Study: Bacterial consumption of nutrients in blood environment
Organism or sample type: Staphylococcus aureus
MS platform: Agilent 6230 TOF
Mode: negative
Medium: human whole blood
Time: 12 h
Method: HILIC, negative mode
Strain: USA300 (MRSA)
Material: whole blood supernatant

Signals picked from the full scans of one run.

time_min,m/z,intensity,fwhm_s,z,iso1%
4.90,180.839,6.0e3,30,-,-
4.92,273.068,2.7e4,4,-,-
4.92,360.987,2.6e4,13,1,27
4.92,195.049,1.3e4,5,-,-
4.92,189.049,1.0e4,6,-,-
4.92,271.954,1.0e4,21,-,-
4.92,315.093,8.2e3,9,-,-
4.92,343.000,7.7e3,7,-,-
4.92,362.972,7.0e3,7,-,-
4.92,393.156,6.8e3,12,-,-
4.93,137.033,3.2e4,26,-,-
4.93,425.238,2.9e4,10,-,-
4.93,246.026,2.8e4,9,-,-
4.93,224.950,2.7e4,43,-,-
4.93,178.942,2.6e4,94,-,-
4.93,254.961,2.4e4,6,-,-
4.93,175.047,1.9e4,5,-,-
4.93,545.281,1.7e4,8,-,-
4.93,197.043,1.6e4,7,-,-
4.93,517.255,1.5e4,13,1,39
4.93,279.073,1.4e4,51,-,-
4.93,265.043,1.4e4,5,-,-
4.93,153.973,1.2e4,6,-,-
4.93,229.117,1.1e4,7,-,-
4.93,459.219,1.1e4,10,-,-
4.93,103.976,1.0e4,6,-,-
4.93,629.381,9.5e3,18,-,-
4.93,384.031,9.0e3,13,-,-
4.93,757.410,7.7e3,17,-,-
4.95,262.056,2.8e4,10,-,-
4.95,257.059,2.7e4,5,-,-
4.95,301.070,2.3e4,14,-,-
4.95,164.070,2.3e4,17,-,-
4.95,118.050,2.2e4,8,-,-
4.95,677.543,2.0e4,17,1,52
4.95,170.945,1.8e4,15,-,-
4.95,487.302,1.7e4,10,-,-
4.95,154.973,1.4e4,18,-,-
4.95,202.969,1.3e4,11,-,-
4.95,608.378,1.3e4,8,1,53
4.95,256.953,1.2e4,9,-,-
4.95,259.053,9.3e3,6,-,-
4.95,848.530,9.1e3,8,-,-
4.95,172.950,8.0e3,9,-,-
4.95,266.931,7.2e3,11,-,-
4.95,1053.620,7.1e3,15,-,-
4.95,865.548,6.8e3,11,-,-
4.95,560.272,6.4e3,6,-,-
4.95,118.925,6.4e3,27,-,-
4.95,894.549,6.0e3,9,-,-
4.97,230.014,1.1e4,7,-,-
4.97,224.057,1.1e4,9,-,-
4.97,210.077,9.4e3,12,-,-
4.97,250.963,8.5e3,13,-,-
4.97,340.076,7.9e3,7,-,-
4.97,452.017,7.5e3,18,-,-
4.97,301.987,6.5e3,6,-,-
4.98,318.116,2.2e4,12,-,-
4.98,177.065,1.9e4,18,-,-
4.98,186.037,1.5e4,9,-,-
4.98,126.055,9.8e3,14,-,-
4.98,188.970,9.6e3,9,-,-
4.98,220.070,9.2e3,20,-,-
4.98,182.989,8.5e3,7,-,-
4.98,624.419,8.0e3,10,-,-
4.98,403.160,7.6e3,13,-,-
4.98,609.556,7.4e3,11,-,-
4.98,489.292,6.7e3,8,-,-
4.98,488.295,6.3e3,7,-,-
4.98,655.977,5.9e3,13,-,-
5.00,252.046,3.4e4,10,-,-
5.00,581.525,2.6e4,15,1,38
5.00,403.263,2.5e4,66,1,37
5.00,184.058,2.5e4,12,-,-
5.00,198.070,1.9e4,10,-,-
5.00,155.055,1.9e4,11,-,-
5.00,250.128,1.7e4,13,-,-
5.00,136.985,1.7e4,15,-,-
5.00,65.999,1.6e4,14,-,-
5.00,242.100,1.3e4,13,-,-
5.00,201.049,1.0e4,8,-,-
5.00,116.071,9.8e3,11,-,-
5.00,158.055,8.5e3,13,-,-
5.00,561.393,7.5e3,26,-,-
5.00,498.325,7.4e3,12,-,-
5.00,504.009,6.9e3,14,-,-
5.00,156.058,6.9e3,20,-,-
5.00,571.997,6.9e3,11,-,-
5.00,152.048,6.8e3,10,-,-
5.00,444.891,6.7e3,36,-,-
5.00,623.439,6.3e3,17,-,-
5.00,109.051,6.2e3,7,-,-
5.02,151.050,2.5e4,30,-,-
5.02,565.322,1.8e4,12,1,44
5.02,442.894,1.5e4,27,-,-
5.02,238.029,1.2e4,12,-,-
5.03,306.919,1.1e4,25,-,-
5.03,155.003,8.0e3,7,-,-
5.03,493.018,7.9e3,17,-,-
5.03,639.982,7.3e3,13,-,-
5.03,723.964,6.3e3,14,-,-
5.05,138.018,1.6e4,61,-,-
5.05,181.976,1.5e4,163,-,-
5.05,510.880,1.3e4,48,-,-
5.05,374.906,1.0e4,31,-,-
5.05,204.089,8.3e3,20,-,-
5.05,775.956,7.5e3,12,-,-
5.05,746.979,6.0e3,10,-,-
5.07,707.970,8.1e3,13,-,-
5.07,182.079,6.0e3,6,-,-
5.08,578.868,1.5e4,141,-,-
5.08,57.976,1.1e4,34,-,-
5.08,340.068,7.4e3,15,-,-
5.08,340.233,6.1e3,8,-,-
5.10,368.037,6.6e3,8,-,-
5.12,182.986,8.4e3,20,-,-
5.12,107.025,6.0e3,12,-,-
5.15,549.080,1.1e4,18,-,-
5.18,579.380,1.1e4,29,1,50
5.23,84.008,7.2e3,48,-,-
5.25,623.424,6.4e3,6,-,-
5.33,303.002,8.6e3,7,-,-
5.33,133.922,6.8e3,39,-,-
5.35,302.999,8.2e3,14,-,-
5.37,300.999,1.9e4,15,-,-
5.40,1019.500,6.8e3,42,-,-
5.42,400.908,8.2e3,172,-,-
5.42,590.901,7.4e3,119,-,-
5.42,1110.135,6.8e3,96,-,-
5.42,198.013,6.4e3,16,-,-
5.42,1155.464,6.3e3,79,-,-
5.43,827.355,1.0e4,103,-,-
5.45,1132.795,3.2e4,99,-,-
5.45,1167.292,8.2e3,94,-,-
5.45,182.985,6.9e3,37,-,-
5.47,1042.147,7.0e3,91,-,-
5.50,951.514,6.5e3,32,-,-
5.52,1038.806,8.4e3,36,-,-
5.52,772.322,7.4e3,15,-,-
5.52,1037.997,7.3e3,14,-,-
5.52,1178.122,5.9e3,97,-,-
5.55,568.360,1.3e4,15,1,33
5.55,861.849,1.2e4,107,-,-
5.55,636.348,1.2e4,13,1,34
5.55,840.310,8.6e3,11,1,37
5.55,1087.486,8.3e3,31,-,-
5.57,704.335,9.2e3,13,-,-
5.57,976.284,6.0e3,13,-,-
5.58,623.410,6.8e3,13,-,-
5.58,908.297,5.9e3,15,-,-
5.62,1065.309,8.9e3,97,-,-
5.62,250.963,6.1e3,23,-,-
5.63,566.346,7.1e3,15,-,-
5.65,1021.629,1.0e4,17,-,-
5.67,218.942,1.5e4,7,-,-
5.67,827.857,6.0e3,94,-,-
5.72,339.230,2.2e4,63,1,34
5.72,632.317,6.8e3,14,-,-
5.72,240.086,6.3e3,38,-,-
5.73,564.330,9.0e3,12,1,36
5.75,218.945,1.6e4,27,-,-
5.75,1038.009,7.4e3,15,-,-
5.77,744.291,2.2e4,15,1,32
5.77,812.278,1.9e4,14,1,39
5.77,1152.213,1.4e4,17,1,44
5.77,212.964,1.2e4,28,-,-
5.77,1142.503,7.5e3,18,-,-
5.77,1006.528,6.4e3,18,-,-
5.77,1176.496,6.0e3,17,-,-
5.77,279.071,5.9e3,19,-,-
5.78,540.329,3.4e4,14,1,29
5.78,608.316,2.9e4,15,1,33
5.78,676.304,2.4e4,15,1,39
5.78,880.266,1.6e4,16,1,39
5.78,948.253,1.6e4,16,1,38
5.78,1016.238,1.4e4,17,1,44
5.78,1084.226,1.3e4,16,1,44
5.78,1108.510,8.2e3,15,-,-
5.78,1074.516,6.3e3,19,2,65
5.88,1035.801,7.6e3,8,-,-
5.90,895.844,6.4e3,100,-,-
5.98,826.852,2.9e4,100,-,-
5.98,895.342,9.8e3,99,-,-
5.98,1037.991,7.5e3,12,-,-
6.05,453.925,1.3e4,131,-,-
6.05,813.853,7.7e3,104,-,-
6.05,1099.806,6.2e3,100,-,-
6.08,1175.784,7.2e3,77,-,-
6.10,1166.789,1.9e4,97,-,-
6.10,759.870,6.4e3,97,-,-
6.12,929.837,1.0e4,104,-,-
6.12,691.382,9.9e3,97,-,-
6.12,1065.809,8.2e3,16,-,-
6.12,1120.779,6.3e3,15,-,-
6.13,713.472,3.3e4,16,1,46
6.15,861.348,1.0e4,101,-,-
6.15,1133.799,8.3e3,98,-,-
6.17,725.875,1.8e4,113,-,-
6.17,740.492,9.5e3,18,1,52
6.17,1099.304,8.9e3,94,-,-
